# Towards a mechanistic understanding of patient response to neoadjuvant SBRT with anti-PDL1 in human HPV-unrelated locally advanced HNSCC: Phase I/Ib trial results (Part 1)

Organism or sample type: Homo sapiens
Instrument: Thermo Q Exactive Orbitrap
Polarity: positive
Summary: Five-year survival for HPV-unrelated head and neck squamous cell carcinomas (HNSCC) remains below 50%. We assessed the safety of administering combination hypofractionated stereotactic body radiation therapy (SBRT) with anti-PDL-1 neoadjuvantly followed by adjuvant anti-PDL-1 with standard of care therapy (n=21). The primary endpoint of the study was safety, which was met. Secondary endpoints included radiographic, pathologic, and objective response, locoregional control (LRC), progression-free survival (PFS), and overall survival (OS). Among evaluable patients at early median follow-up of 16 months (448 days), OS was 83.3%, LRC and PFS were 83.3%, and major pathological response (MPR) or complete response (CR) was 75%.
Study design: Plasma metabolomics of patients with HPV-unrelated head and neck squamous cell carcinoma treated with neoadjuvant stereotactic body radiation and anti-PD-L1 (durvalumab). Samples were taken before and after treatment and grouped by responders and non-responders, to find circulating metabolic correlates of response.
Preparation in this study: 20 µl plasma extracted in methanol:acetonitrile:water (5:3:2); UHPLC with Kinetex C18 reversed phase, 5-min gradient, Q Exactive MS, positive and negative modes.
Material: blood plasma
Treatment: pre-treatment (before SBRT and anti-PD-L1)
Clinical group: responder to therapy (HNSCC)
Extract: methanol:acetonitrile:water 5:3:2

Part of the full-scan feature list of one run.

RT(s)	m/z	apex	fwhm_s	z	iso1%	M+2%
249	235.092	1.7e7	25	-	-	-
249	315.079	1.1e7	50	1	11	-
249	160.060	5.4e6	20	1	7	1
249	189.087	2.2e6	31	1	8	-
249	132.065	1.9e6	17	1	6	-
249	639.102	1.1e6	11	-	-	-
249	102.055	8.1e5	6	-	-	-
249	351.012	6.1e5	12	-	-	-
249	131.082	4.0e5	18	-	-	-
249	143.081	3.8e5	20	-	-	-
249	176.055	3.8e5	20	-	-	-
254	175.031	3.1e5	38	-	-	-
256	102.055	6.2e5	2	-	-	-
256	331.044	5.4e5	31	-	-	-
258	331.053	5.1e5	31	-	-	-
260	124.039	3.3e5	14	-	-	-
